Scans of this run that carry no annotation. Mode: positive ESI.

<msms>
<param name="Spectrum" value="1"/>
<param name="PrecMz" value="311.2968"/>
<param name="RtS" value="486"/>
<Mz>81.0346 97.1010 103.8984 109.0970 116.0904 135.1139 197.0469 270.2786 280.8418 285.9904 309.1209 309.2871 309.3260 311.2952</Mz>
<relInt>2 1 1 1 1 1 1 1 1 1 1 1 1 100</relInt>
</msms>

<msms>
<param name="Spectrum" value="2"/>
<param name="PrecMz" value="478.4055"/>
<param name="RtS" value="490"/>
<Mz>98.9832 311.2957 312.2969 461.3775</Mz>
<relInt>6 100 22 6</relInt>
</msms>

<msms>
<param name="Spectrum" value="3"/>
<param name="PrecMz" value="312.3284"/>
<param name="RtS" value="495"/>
<Mz>102.0825 109.0997 110.0609 127.1113 145.0990 215.0893 233.1517 236.0793 270.2850 277.2190 293.1722 293.2924 310.3241 312.3252</Mz>
<relInt>3 2 4 2 3 3 2 3 3 2 4 2 3 100</relInt>
</msms>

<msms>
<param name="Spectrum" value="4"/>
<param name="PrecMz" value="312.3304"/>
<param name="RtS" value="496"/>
<Mz>191.1815 207.1016 218.8662 255.0910 270.2773 293.2720 310.3101</Mz>
<relInt>43 35 37 43 51 41 100</relInt>
</msms>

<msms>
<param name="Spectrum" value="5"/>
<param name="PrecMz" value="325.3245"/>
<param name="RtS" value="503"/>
<Mz>88.0448 97.1032 101.0996 131.0764 135.1113 174.9963 181.1539 209.1335 283.2498 284.2958 285.3019 286.3111 287.2800 307.1861</Mz>
<relInt>6 14 6 5 6 7 10 7 5 100 17 7 6 5</relInt>
</msms>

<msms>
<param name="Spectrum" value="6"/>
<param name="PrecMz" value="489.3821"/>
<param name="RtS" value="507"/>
<Mz>97.0622 117.0894 133.0866 177.1083 186.0782 222.0431 311.2509 311.2973 312.3000 313.2975 378.6848 471.4258 487.3307 487.7872</Mz>
<relInt>7 5 11 7 6 5 6 100 14 5 7 5 7 6</relInt>
</msms>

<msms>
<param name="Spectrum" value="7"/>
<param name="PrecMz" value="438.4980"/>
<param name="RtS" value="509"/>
<Mz>87.0444 98.9840 158.1526 173.1254 195.1243 199.1722 203.1437 242.2642 281.1880 401.2358 436.3578 436.3961 438.4995</Mz>
<relInt>8 75 8 8 6 8 16 5 8 10 6 7 100</relInt>
</msms>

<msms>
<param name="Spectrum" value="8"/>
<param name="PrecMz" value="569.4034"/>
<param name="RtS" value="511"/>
<Mz>81.0312 115.1128 117.0377 117.0887 137.1155 173.1576 207.0439 215.1628 233.1732 246.2599 280.2704 282.2804 566.5770 569.4079</Mz>
<relInt>15 7 8 14 9 12 7 7 8 7 8 15 8 100</relInt>
</msms>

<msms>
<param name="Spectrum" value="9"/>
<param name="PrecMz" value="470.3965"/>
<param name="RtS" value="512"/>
<Mz>142.1198 149.1321 154.9945 173.0196 345.2106 350.1903 411.7534 433.2862 439.8425 467.2621 467.3412 467.5438 468.4505 470.3907</Mz>
<relInt>10 10 22 12 14 14 28 15 11 12 46 37 13 100</relInt>
</msms>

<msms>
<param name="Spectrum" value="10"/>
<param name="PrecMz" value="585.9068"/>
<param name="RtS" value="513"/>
<Mz>89.0589 117.0826 121.1025 133.0842 171.1373 227.2041 255.2246 311.2972 343.3366 345.3512 359.2813 543.2306 583.3971 585.9113</Mz>
<relInt>13 9 9 8 10 100 8 8 11 10 12 7 9 11</relInt>
</msms>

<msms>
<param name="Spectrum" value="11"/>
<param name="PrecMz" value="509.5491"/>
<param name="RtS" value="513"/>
<Mz>108.0840 117.0905 133.0701 175.1329 227.2040 238.2282 256.2638 281.3046 311.2944 312.2960 337.9333 366.1710 407.2907 509.5505</Mz>
<relInt>5 14 6 12 6 6 29 5 15 6 5 5 6 100</relInt>
</msms>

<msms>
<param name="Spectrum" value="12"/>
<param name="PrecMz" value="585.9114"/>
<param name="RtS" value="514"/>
<Mz>81.0314 117.0926 171.1351 199.1713 227.1996 228.2046 241.9423 245.1897 255.2315 273.1684 309.2867 390.3043 405.3687 526.4153</Mz>
<relInt>13 8 15 15 100 13 8 9 9 11 9 8 8 8</relInt>
</msms>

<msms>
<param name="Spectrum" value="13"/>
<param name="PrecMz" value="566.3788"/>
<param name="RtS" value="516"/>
<Mz>117.0555 175.1297 177.1163 183.1735 227.2007 228.2027 282.2801 283.2637 310.3132 311.3043 328.3481 548.5004 564.3974 566.3713</Mz>
<relInt>6 7 7 6 100 26 11 14 14 10 7 5 10 96</relInt>
</msms>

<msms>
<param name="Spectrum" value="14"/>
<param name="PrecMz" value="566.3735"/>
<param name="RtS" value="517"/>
<Mz>103.0407 117.0543 117.0927 215.1914 227.2003 233.1811 282.2774 283.2814 309.3355 310.3107 311.2983 327.3388 473.2845 566.3743</Mz>
<relInt>12 8 27 11 45 12 57 17 16 30 22 10 9 100</relInt>
</msms>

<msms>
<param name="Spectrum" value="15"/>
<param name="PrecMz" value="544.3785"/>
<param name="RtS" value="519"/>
<Mz>81.0707 85.1018 110.9727 117.0973 123.0404 141.0905 175.1290 176.1549 199.1713 227.2020 228.2082 256.2702 385.0474 541.2996</Mz>
<relInt>32 20 25 18 23 22 18 18 19 100 29 22 22 20</relInt>
</msms>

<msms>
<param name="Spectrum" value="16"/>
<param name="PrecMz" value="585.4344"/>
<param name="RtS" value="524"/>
<Mz>81.0307 87.0424 117.0545 117.0892 173.1584 177.1142 203.1790 233.1725 265.2837 291.1926 558.0146 582.3411 583.4169 585.4369</Mz>
<relInt>9 16 17 21 17 8 10 18 8 9 17 10 18 100</relInt>
</msms>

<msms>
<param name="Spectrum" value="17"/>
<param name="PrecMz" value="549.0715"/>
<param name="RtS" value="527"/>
<Mz>117.0920 137.1073 146.1122 157.1280 175.1331 176.1357 204.1586 227.2059 233.1733 255.2347 282.2867 311.3008 349.2564 547.5246</Mz>
<relInt>100 9 17 7 40 13 15 11 12 6 8 9 7 8</relInt>
</msms>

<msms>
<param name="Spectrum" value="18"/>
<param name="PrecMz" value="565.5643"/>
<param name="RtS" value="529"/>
<Mz>175.1277 227.2007 281.1815 281.2987 282.2809 283.2690 299.3094 309.3171 310.3107 311.3051 312.3160 327.3363 562.3264 565.5727</Mz>
<relInt>7 8 8 8 58 19 14 7 100 16 15 15 8 64</relInt>
</msms>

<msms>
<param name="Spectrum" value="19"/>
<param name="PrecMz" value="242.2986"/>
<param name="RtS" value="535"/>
<Mz>85.1010 149.1312 165.1585 184.1169 199.2217 223.0493 229.1801 240.0052 240.7538</Mz>
<relInt>100 48 73 52 55 52 43 45 52</relInt>
</msms>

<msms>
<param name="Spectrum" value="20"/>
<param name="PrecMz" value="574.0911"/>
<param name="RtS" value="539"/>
<Mz>99.0814 101.0981 117.0907 157.1109 175.1325 176.1357 215.1466 233.1729 241.1749 273.6939 313.2051 377.2767 398.2669 453.3410</Mz>
<relInt>16 18 100 11 36 12 24 16 11 15 13 10 9 15</relInt>
</msms>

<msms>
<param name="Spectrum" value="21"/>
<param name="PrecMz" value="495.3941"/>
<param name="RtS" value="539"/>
<Mz>80.9765 98.9840 99.1195 153.0029 165.1641 267.1794 268.1758 335.2056 435.3612 435.6967 436.3669 437.3667 492.2792 493.2256</Mz>
<relInt>6 100 14 8 7 19 8 9 26 7 9 9 7 8</relInt>
</msms>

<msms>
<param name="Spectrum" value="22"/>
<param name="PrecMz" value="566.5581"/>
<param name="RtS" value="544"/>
<Mz>117.0923 175.1307 281.2971 282.2794 283.2854 299.3055 309.3282 310.3108 311.3148 327.3380 328.3388</Mz>
<relInt>5 5 11 85 15 20 18 100 21 18 4</relInt>
</msms>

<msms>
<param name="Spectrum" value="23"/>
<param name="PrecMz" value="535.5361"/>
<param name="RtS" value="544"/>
<Mz>87.0435 115.0787 137.1353 154.1275 165.9634 177.1660 198.9105 282.2817 283.2714 299.3043 310.3116 355.0734 371.1003 533.4951</Mz>
<relInt>9 13 9 11 9 15 43 100 17 10 9 12 19 12</relInt>
</msms>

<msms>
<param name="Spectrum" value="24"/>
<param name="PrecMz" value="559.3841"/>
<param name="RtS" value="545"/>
<Mz>87.0432 90.9819 124.0853 133.0869 215.1652 294.2755 310.3278 319.2028 319.2558 466.2377 504.3263 557.3731 557.4467 559.3884</Mz>
<relInt>31 12 47 10 10 10 20 10 11 14 18 26 11 100</relInt>
</msms>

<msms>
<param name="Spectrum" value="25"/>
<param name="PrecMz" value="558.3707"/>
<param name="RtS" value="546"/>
<Mz>87.0447 88.0507 100.0852 103.0404 124.0342 124.0855 149.1313 150.1386 220.8912 241.1031 279.2344 291.2338 350.3548 391.2474</Mz>
<relInt>65 55 49 41 32 100 32 40 52 40 43 35 44 37</relInt>
</msms>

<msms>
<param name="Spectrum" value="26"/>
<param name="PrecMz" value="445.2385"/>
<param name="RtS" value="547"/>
<Mz>93.0679 117.0879 183.1729 191.1366 225.0437 226.1304 399.2399 409.0992 428.2314 430.0953 443.2559 443.2943 443.3400 445.2401</Mz>
<relInt>8 9 8 8 11 8 13 8 8 12 27 24 63 100</relInt>
</msms>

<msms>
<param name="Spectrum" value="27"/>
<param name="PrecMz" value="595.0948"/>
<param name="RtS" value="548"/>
<Mz>81.0305 87.0452 101.0595 101.0957 117.0906 175.1341 186.1270 204.1554 215.1464 233.1810 244.1652 270.7131 291.2158 310.3109</Mz>
<relInt>40 60 30 19 74 32 100 21 42 24 17 19 23 72</relInt>
</msms>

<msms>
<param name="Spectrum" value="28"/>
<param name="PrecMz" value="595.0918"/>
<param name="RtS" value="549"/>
<Mz>81.0303 117.0909 145.0853 157.1239 175.1317 186.1231 204.1537 215.1423 233.1847 234.1776 244.1637 309.3250 310.3082 593.3793</Mz>
<relInt>52 100 15 38 83 21 24 32 26 33 43 16 74 23</relInt>
</msms>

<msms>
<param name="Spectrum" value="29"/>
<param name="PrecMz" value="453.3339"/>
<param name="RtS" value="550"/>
<Mz>98.9842 116.9940 187.0318 187.1512 188.0388 209.0830 231.1099 267.1725 293.1012 347.1778 391.1991 433.2968 435.2189 453.3375</Mz>
<relInt>45 8 21 12 9 8 10 8 15 11 9 11 6 100</relInt>
</msms>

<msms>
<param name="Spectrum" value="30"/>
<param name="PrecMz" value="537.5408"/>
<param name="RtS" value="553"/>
<Mz>87.0428 183.9853 186.1267 225.0389 265.2695 281.2962 282.2814 283.2766 299.3076 385.3058 479.3291 534.5608 535.3167 537.5388</Mz>
<relInt>9 7 8 7 7 20 100 17 24 7 7 12 7 44</relInt>
</msms>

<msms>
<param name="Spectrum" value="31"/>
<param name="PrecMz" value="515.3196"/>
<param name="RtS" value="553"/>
<Mz>84.0470 98.9834 117.0906 193.0947 257.2695 283.2601 298.0422 307.1092 431.3555 435.3717 467.3211 512.4609 512.5012 513.3948</Mz>
<relInt>41 100 38 59 29 48 34 33 45 45 33 52 39 51</relInt>
</msms>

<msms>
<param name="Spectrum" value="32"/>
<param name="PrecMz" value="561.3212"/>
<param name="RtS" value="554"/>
<Mz>87.0439 124.0855 175.1332 281.2970 282.2805 299.3034 309.2907 310.3117 327.3348 515.3241 558.5472 559.3836 559.5155 561.3276</Mz>
<relInt>11 15 11 12 86 13 10 68 17 9 9 96 16 100</relInt>
</msms>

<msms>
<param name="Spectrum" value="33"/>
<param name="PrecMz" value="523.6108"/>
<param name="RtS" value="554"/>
<Mz>137.0932 138.1079 184.0706 190.9006 191.9015 200.1239 300.0519 308.8403 316.2612 344.2283 353.2671 393.2175 507.4178 523.6058</Mz>
<relInt>21 34 28 28 20 37 24 25 36 24 21 24 27 100</relInt>
</msms>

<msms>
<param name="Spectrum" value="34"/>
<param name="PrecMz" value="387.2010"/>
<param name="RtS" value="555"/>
<Mz>111.1160 136.1055 139.0567 283.1531 339.3500 341.1888 342.1953 385.2546 385.2917 387.1982</Mz>
<relInt>10 8 11 7 7 10 19 25 23 100</relInt>
</msms>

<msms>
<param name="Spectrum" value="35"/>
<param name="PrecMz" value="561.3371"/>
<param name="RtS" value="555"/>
<Mz>123.1173 124.0885 281.2955 281.9445 282.2814 289.2995 309.3307 310.3116 327.3353 458.2806 559.3826 559.4513 559.4990 559.5495</Mz>
<relInt>13 24 15 16 84 11 10 87 13 10 100 12 18 12</relInt>
</msms>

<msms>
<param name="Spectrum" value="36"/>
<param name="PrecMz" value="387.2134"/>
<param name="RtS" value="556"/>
<Mz>101.0590 109.0651 150.1373 156.1350 225.0461 287.7821 341.1902 342.2018 385.1903 385.2557 385.2997</Mz>
<relInt>49 42 39 54 42 46 75 32 36 100 59</relInt>
</msms>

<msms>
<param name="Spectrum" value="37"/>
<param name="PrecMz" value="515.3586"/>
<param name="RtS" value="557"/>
<Mz>98.9872 135.1143 177.1414 198.9967 227.1977 229.1333 255.2310 274.2697 283.2574 333.1611 338.8802 370.1660 435.3636 512.5151</Mz>
<relInt>79 66 74 68 89 89 76 87 100 100 71 68 87 76</relInt>
</msms>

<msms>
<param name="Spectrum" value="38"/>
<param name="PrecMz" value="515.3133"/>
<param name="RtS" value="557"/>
<Mz>84.0909 98.9808 98.9993 141.0784 157.1225 176.9674 256.2753 283.2596 469.2989 473.2524 497.3746 512.5005 512.5365 513.3786</Mz>
<relInt>52 62 44 54 62 75 52 100 44 43 46 57 64 56</relInt>
</msms>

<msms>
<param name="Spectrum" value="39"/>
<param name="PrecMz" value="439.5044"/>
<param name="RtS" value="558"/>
<Mz>98.9844 100.9932 117.0170 265.2571 297.1772 322.9857 323.9000 363.1931 380.2130 422.9399 424.3466 437.1952 437.2391 439.5050</Mz>
<relInt>100 13 9 6 6 11 10 9 6 7 6 12 32 29</relInt>
</msms>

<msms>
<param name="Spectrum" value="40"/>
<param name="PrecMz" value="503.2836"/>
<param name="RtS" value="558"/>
<Mz>124.0843 155.1033 205.1576 322.2797 345.1289 370.3287 401.2395 416.2084 419.1957 457.2365 457.2669 477.4038 501.3462 503.2832</Mz>
<relInt>5 4 5 6 6 5 5 5 5 4 11 5 14 100</relInt>
</msms>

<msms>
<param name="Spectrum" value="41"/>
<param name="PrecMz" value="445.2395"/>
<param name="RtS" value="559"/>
<Mz>80.0712 133.0810 149.0233 304.9817 341.1935 377.1245 385.1758 387.2045 400.2372 403.8172 443.2166 443.2578 443.3388 445.2408</Mz>
<relInt>6 8 7 7 6 7 7 7 5 6 8 11 85 100</relInt>
</msms>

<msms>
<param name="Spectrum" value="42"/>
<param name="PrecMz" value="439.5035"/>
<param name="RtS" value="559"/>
<Mz>87.0456 98.9836 100.9886 133.0854 137.1195 137.1456 203.1401 227.1955 269.1769 437.1680 437.2310 437.2952 437.3881 439.5088</Mz>
<relInt>11 100 32 12 7 10 12 7 7 10 17 7 17 36</relInt>
</msms>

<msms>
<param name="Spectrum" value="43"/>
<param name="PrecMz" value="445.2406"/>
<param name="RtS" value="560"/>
<Mz>179.0847 180.0120 228.0776 235.1559 239.1376 285.0422 298.1102 347.1591 396.4549 399.2343 401.3413 443.3093 443.3325 445.2411</Mz>
<relInt>6 6 7 6 4 5 7 4 5 13 5 31 44 100</relInt>
</msms>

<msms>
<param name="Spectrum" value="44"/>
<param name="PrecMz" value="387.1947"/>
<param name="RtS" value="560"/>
<Mz>77.0038 107.0912 185.0023 189.0585 217.1606 220.2208 272.8877 299.0535 301.1507 341.1953 358.7025 385.2634 385.2969 387.1991</Mz>
<relInt>8 9 13 6 7 10 6 6 8 23 6 10 15 100</relInt>
</msms>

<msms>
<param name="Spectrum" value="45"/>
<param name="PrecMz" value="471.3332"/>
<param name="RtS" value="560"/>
<Mz>85.1017 89.0598 177.1160 203.1299 210.1041 238.1370 239.1164 239.1487 424.7270 425.3271 468.2257 468.8000 469.3452 471.3359</Mz>
<relInt>6 12 11 8 10 6 7 7 6 9 7 9 9 100</relInt>
</msms>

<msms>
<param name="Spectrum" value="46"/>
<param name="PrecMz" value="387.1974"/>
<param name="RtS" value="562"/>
<Mz>100.0818 135.1181 179.1892 191.0653 341.1871 383.1346 385.2606 385.2921 385.3488 385.3802 387.1991</Mz>
<relInt>5 9 5 6 5 6 34 14 5 4 100</relInt>
</msms>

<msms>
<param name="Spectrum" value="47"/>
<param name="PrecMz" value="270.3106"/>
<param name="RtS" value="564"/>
<Mz>156.0134 159.1173 180.0711 228.0864 235.1730 237.1479</Mz>
<relInt>79 97 93 100 62 90</relInt>
</msms>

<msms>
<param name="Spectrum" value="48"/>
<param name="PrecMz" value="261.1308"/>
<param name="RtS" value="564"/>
<Mz>191.1371 201.0826 220.0861 259.0772 261.1313</Mz>
<relInt>9 13 6 8 100</relInt>
</msms>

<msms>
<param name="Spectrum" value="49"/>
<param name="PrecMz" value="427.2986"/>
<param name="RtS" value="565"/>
<Mz>84.0419 89.0498 90.9763 97.1025 161.0931 163.0759 165.0885 185.1349 230.1718 339.1713 425.0360 425.2955 425.4871 427.3037</Mz>
<relInt>8 8 10 7 8 11 12 8 7 7 6 8 11 100</relInt>
</msms>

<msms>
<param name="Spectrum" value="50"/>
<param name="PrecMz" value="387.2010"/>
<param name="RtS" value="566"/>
<Mz>80.9457 114.0866 191.0697 237.1474 251.1759 258.0870 270.0925 285.0175 339.3512 341.1975 371.2380 385.2544 385.2894 387.1982</Mz>
<relInt>5 7 7 9 4 6 5 5 9 22 6 32 23 100</relInt>
</msms>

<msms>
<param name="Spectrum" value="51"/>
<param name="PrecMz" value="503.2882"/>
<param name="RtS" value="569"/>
<Mz>173.1460 195.1396 299.1427 337.1872 421.3568 427.2449 441.8036 457.2902 458.2679 458.3489 485.3445 501.3382 501.4243 503.2847</Mz>
<relInt>6 5 6 4 7 4 5 13 6 4 4 14 4 100</relInt>
</msms>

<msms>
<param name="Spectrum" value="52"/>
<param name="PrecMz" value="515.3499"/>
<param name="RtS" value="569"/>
<Mz>84.0462 98.9815 102.9558 176.9618 177.1151 233.0715 267.1696 274.2707 311.2850 317.1894 347.0031 435.2390 512.4868 513.3535</Mz>
<relInt>47 100 28 67 22 34 28 22 36 26 26 27 38 47</relInt>
</msms>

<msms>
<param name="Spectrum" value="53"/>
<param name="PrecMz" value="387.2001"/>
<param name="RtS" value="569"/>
<Mz>97.0580 109.0660 157.1604 177.1151 209.0228 225.0405 247.1655 283.1472 324.3127 341.2104 371.2224 372.3655 385.2502 387.1984</Mz>
<relInt>6 7 7 9 7 6 5 9 6 7 7 7 45 100</relInt>
</msms>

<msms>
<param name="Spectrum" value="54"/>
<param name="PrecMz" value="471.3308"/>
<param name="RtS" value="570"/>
<Mz>80.9437 113.0929 141.0744 163.1315 165.0561 205.1096 231.2003 278.1472 303.1337 305.0954 307.1185 429.2701 469.3133 471.3259</Mz>
<relInt>5 6 8 6 6 7 7 7 7 6 11 6 6 100</relInt>
</msms>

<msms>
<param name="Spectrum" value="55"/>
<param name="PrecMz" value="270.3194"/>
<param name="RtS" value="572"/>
<Mz>95.0850 100.0766 140.9717 230.1481 253.1100 254.2492 262.1204 270.3172</Mz>
<relInt>9 10 4 9 8 10 8 100</relInt>
</msms>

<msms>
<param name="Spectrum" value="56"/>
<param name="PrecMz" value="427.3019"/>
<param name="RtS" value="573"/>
<Mz>98.9770 129.0918 155.0711 220.0831 252.8826 284.8140 319.2070 380.3087 385.2436 424.4797 425.1791 425.2837 425.4858 427.3057</Mz>
<relInt>6 7 9 7 5 6 5 5 4 4 11 11 4 100</relInt>
</msms>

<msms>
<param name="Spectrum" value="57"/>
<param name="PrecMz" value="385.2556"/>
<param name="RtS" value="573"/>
<Mz>83.0494 147.0376 229.1933 282.2760 283.1455 338.3470 339.3559 341.1992 383.1629 383.2780 385.2585</Mz>
<relInt>12 12 13 16 16 9 9 18 10 33 100</relInt>
</msms>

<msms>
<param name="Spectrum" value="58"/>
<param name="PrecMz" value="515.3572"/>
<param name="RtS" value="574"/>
<Mz>84.0456 85.1070 98.9833 99.0469 133.0871 167.0719 169.0462 177.0990 435.3524 453.3809 512.4846 513.3322 513.5029 515.3517</Mz>
<relInt>28 8 21 7 7 6 6 6 11 6 13 13 13 100</relInt>
</msms>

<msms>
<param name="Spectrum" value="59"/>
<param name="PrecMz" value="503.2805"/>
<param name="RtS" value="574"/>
<Mz>87.0441 107.9709 182.1261 353.2312 387.1902 400.2509 457.2791 484.3779 501.0950 501.2962 501.3290 501.3637 503.2817</Mz>
<relInt>8 8 8 5 6 6 29 6 8 16 12 8 100</relInt>
</msms>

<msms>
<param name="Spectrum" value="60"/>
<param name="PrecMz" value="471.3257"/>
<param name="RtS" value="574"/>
<Mz>87.0421 184.8849 259.1490 283.1445 302.0450 330.9998 409.1945 443.0806 451.3746 468.3897 469.2990 469.3756 469.4319 471.3245</Mz>
<relInt>5 5 4 5 4 6 8 6 5 10 4 4 4 100</relInt>
</msms>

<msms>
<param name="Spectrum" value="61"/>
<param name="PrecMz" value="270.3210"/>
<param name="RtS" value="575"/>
<Mz>189.0898</Mz>
<relInt>100</relInt>
</msms>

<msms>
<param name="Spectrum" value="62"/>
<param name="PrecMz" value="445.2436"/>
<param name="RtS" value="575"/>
<Mz>87.0474 109.1005 137.0623 139.0820 205.1070 307.2666 321.2471 376.9921 397.3905 399.2404 402.9478 439.2528 443.3287 445.2386</Mz>
<relInt>8 8 10 10 6 7 11 10 7 13 7 6 31 100</relInt>
</msms>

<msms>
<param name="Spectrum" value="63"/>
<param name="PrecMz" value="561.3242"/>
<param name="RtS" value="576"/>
<Mz>124.0891 124.9816 282.2734 309.3259 310.3150 322.2199 416.2343 417.9994 457.2671 515.3338 559.2341 559.3817 559.5176 561.3287</Mz>
<relInt>17 7 24 8 14 6 6 6 9 7 7 100 27 70</relInt>
</msms>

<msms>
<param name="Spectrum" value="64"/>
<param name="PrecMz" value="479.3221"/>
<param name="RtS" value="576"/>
<Mz>98.9847 99.1116 177.0874 203.1323 267.1695 283.1760 283.2763 287.8168 311.1362 324.3610 389.2411 436.3650 476.1772 479.3240</Mz>
<relInt>100 4 5 4 16 5 5 7 5 4 8 12 4 90</relInt>
</msms>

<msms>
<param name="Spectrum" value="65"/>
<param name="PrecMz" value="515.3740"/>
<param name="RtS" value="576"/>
<Mz>98.9848 117.0925 256.2638 339.2994 411.2644 437.2233 459.2574 459.3527 469.3291 497.3929 512.5024 513.3839 513.4127 513.4910</Mz>
<relInt>100 48 49 35 25 43 34 54 25 29 77 42 51 26</relInt>
</msms>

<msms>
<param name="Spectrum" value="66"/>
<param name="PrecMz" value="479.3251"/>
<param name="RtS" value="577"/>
<Mz>87.0401 98.9843 100.9876 183.1051 266.0699 267.1685 268.1830 307.1069 312.1761 421.2447 436.3559 476.3015 477.4053 479.3257</Mz>
<relInt>6 53 6 7 4 4 5 6 5 6 7 4 7 100</relInt>
</msms>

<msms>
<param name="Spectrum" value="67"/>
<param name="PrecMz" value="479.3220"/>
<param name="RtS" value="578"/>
<Mz>85.1020 87.0387 98.9850 116.9943 203.1274 262.0255 267.1729 268.1798 382.9581 435.3658 436.3643 459.2798 477.3195 479.3228</Mz>
<relInt>5 6 100 9 6 6 23 5 6 16 9 5 8 88</relInt>
</msms>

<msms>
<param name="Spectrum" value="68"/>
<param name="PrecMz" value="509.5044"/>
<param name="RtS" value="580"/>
<Mz>253.2656 254.2496 255.2533 271.2757 281.3018 282.2773 283.1781 283.2807 299.3139 300.3097 310.3139 507.3326 507.3683 509.5082</Mz>
<relInt>17 50 20 12 8 58 6 14 18 7 6 5 6 100</relInt>
</msms>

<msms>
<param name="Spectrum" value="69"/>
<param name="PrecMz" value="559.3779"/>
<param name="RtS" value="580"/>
<Mz>87.0432 89.0629 118.0983 123.1037 124.0919 279.2281 344.7647 443.2799 515.3227 556.4086 556.5469 557.3729 557.4272 559.3773</Mz>
<relInt>25 6 9 8 15 7 7 7 14 7 15 18 11 100</relInt>
</msms>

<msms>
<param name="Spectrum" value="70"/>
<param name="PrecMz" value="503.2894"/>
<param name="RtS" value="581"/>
<Mz>79.0538 145.1019 228.2066 247.2073 257.1201 287.0592 339.1578 399.2334 438.1857 457.2651 459.3416 500.3510 501.3141 503.2863</Mz>
<relInt>7 7 8 6 7 11 6 9 6 10 6 6 12 100</relInt>
</msms>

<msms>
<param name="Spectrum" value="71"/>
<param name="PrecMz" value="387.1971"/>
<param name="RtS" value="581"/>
<Mz>124.0538 165.0939 190.9048 195.1203 225.2185 233.8470 283.1562 299.0507 339.3374 341.1911 368.3810 385.2605 385.3378 387.1988</Mz>
<relInt>5 4 3 3 4 4 7 4 3 10 3 18 5 100</relInt>
</msms>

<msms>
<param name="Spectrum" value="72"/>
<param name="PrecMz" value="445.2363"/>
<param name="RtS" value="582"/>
<Mz>271.2248 299.1583 307.1830 341.1956 383.1940 399.2360 400.2435 421.3459 442.3888 443.2628 443.3044 443.3359 445.2403</Mz>
<relInt>6 11 4 7 5 29 8 5 5 4 16 36 100</relInt>
</msms>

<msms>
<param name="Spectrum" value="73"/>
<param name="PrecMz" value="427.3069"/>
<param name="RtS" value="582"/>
<Mz>140.1132 165.0898 169.1003 195.1202 319.1891 319.3184 329.3196 338.2076 361.8614 408.3838 424.4879 427.3025</Mz>
<relInt>5 5 4 3 4 6 4 6 4 4 6 100</relInt>
</msms>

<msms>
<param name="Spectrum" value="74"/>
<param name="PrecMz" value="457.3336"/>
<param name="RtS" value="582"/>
<Mz>80.9475 135.0005 194.0716 289.1453 315.0951 337.0873 411.2678 437.3784 454.4680 454.9584 455.3223</Mz>
<relInt>100 62 50 48 62 56 42 38 40 58 72</relInt>
</msms>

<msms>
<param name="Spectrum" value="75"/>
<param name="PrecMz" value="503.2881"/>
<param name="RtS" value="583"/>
<Mz>165.1663 168.0339 212.1455 221.1101 283.1850 321.0859 448.4788 457.2760 463.0111 477.4060 500.3690 501.3477 501.3796 503.2851</Mz>
<relInt>4 4 5 5 6 4 5 18 5 4 4 9 11 100</relInt>
</msms>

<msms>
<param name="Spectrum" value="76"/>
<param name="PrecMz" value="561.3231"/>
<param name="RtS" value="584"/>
<Mz>79.0544 111.0485 125.0842 158.9488 282.2790 286.2849 310.3157 469.3149 515.3307 547.3453 559.1705 559.3847 559.5063 561.3254</Mz>
<relInt>6 5 6 8 10 7 8 7 8 5 6 86 7 100</relInt>
</msms>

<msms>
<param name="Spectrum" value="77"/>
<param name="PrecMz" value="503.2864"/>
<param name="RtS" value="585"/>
<Mz>89.0572 107.9668 167.9208 168.0804 429.1094 439.7789 445.2497 457.2743 458.2805 484.7746 501.1167 501.3243 501.3649 503.2839</Mz>
<relInt>5 6 4 8 5 6 5 21 12 6 5 12 11 100</relInt>
</msms>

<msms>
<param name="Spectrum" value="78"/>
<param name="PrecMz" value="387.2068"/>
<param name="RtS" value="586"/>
<Mz>80.9477 97.0636 179.1025 205.1913 223.0593 237.9713 283.1557 319.0014 327.2080 341.1948 342.1866 350.1342 371.2260 385.2544</Mz>
<relInt>14 27 17 23 16 13 29 27 20 72 20 25 35 100</relInt>
</msms>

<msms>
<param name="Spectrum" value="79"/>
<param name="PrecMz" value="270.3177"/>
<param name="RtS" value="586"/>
<Mz>148.0941 156.0125 203.0427 233.0280 270.3172</Mz>
<relInt>3 3 5 4 100</relInt>
</msms>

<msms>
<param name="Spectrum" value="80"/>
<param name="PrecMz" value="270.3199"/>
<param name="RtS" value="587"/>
<Mz>85.1034 270.3167</Mz>
<relInt>4 100</relInt>
</msms>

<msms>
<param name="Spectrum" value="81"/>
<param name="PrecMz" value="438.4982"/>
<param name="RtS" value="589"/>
<Mz>87.0426 98.9836 100.9888 116.9948 268.1812 438.5044</Mz>
<relInt>5 100 7 10 5 51</relInt>
</msms>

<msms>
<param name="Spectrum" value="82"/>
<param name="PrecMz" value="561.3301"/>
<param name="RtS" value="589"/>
<Mz>95.0914 159.0803 171.1036 280.2595 282.2672 309.2780 310.3125 321.1512 323.3213 515.3186 516.3350 559.3821 559.5044 561.3257</Mz>
<relInt>6 5 5 5 6 5 6 4 5 4 8 63 14 100</relInt>
</msms>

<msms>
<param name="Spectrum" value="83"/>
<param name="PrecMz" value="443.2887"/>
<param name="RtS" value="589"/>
<Mz>87.0480 149.0512 152.0508 156.9120 159.0087 269.1363 341.1901 399.2295 426.3181 429.0963 440.5074 441.1713 441.2969</Mz>
<relInt>47 41 28 26 41 31 60 100 24 35 71 25 29</relInt>
</msms>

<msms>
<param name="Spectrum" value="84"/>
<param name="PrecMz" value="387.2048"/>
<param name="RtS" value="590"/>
<Mz>119.0832 184.8864 216.9226 219.0692 255.1732 341.1941 342.1908 342.7885 369.2536 385.2604</Mz>
<relInt>17 21 17 26 12 64 15 11 12 100</relInt>
</msms>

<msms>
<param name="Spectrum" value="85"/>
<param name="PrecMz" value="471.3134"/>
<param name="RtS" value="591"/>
<Mz>83.0107 155.0134 171.1325 190.9010 207.1673 245.1477 281.1605 347.2247 423.3319 427.2773 432.9958 468.3482 468.4491 469.3389</Mz>
<relInt>82 73 76 100 79 76 82 58 67 70 91 67 67 97</relInt>
</msms>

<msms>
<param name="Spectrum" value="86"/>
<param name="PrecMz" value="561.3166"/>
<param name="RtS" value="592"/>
<Mz>124.0887 281.2944 299.3166 310.3090 415.2599 427.2441 457.2749 518.7933 539.7913 545.3886 558.1901 558.3703 559.3838 559.5296</Mz>
<relInt>14 9 10 8 5 5 5 7 5 5 7 6 100 24</relInt>
</msms>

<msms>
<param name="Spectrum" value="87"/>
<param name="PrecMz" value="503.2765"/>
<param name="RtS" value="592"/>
<Mz>83.0604 137.1351 201.0561 306.0377 339.1520 341.1943 371.2408 399.2375 457.2803 478.8177 501.3351 501.3787 501.5266 503.2837</Mz>
<relInt>8 5 8 4 4 8 7 15 13 5 8 12 5 100</relInt>
</msms>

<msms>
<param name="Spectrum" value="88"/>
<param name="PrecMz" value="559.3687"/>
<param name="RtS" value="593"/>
<Mz>81.0283 87.0430 198.0869 209.1471 229.1513 319.0625 399.2384 425.4110 452.2297 480.3198 488.5307 515.3152 538.5117 556.3554</Mz>
<relInt>60 100 33 36 29 51 53 33 32 40 40 87 28 35</relInt>
</msms>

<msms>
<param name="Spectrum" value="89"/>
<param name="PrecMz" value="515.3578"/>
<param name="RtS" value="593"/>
<Mz>98.9827 167.1498 256.2609 283.2870 363.2741 370.2400 414.8051 457.2555 479.3171 486.4338 490.9716 512.4888 513.3719 515.3526</Mz>
<relInt>5 4 6 4 4 5 6 5 7 5 4 11 5 100</relInt>
</msms>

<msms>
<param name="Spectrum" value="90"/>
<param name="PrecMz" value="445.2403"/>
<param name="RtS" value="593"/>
<Mz>140.0441 181.0539 219.0759 299.1461 342.1924 398.4478 398.7544 399.2253 400.9589 409.3334 425.4047 443.2948 443.3260 445.2406</Mz>
<relInt>6 6 6 6 5 5 4 10 8 7 6 21 21 100</relInt>
</msms>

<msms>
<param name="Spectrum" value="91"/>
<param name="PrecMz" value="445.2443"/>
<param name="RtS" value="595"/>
<Mz>145.1020 233.0988 244.1789 317.0064 319.1447 361.9842 389.1965 399.2289 400.2343 401.2232 430.0848 442.3553 443.3112 445.2434</Mz>
<relInt>5 4 4 5 3 6 5 9 3 4 4 4 25 100</relInt>
</msms>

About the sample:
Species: Homo sapiens
Mass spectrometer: maXis impact HD
Sample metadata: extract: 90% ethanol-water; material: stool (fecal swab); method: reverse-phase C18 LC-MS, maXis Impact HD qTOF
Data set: American Gut Phase 1 - Metabolomics
Tags: human, stool, fecal, metabolome
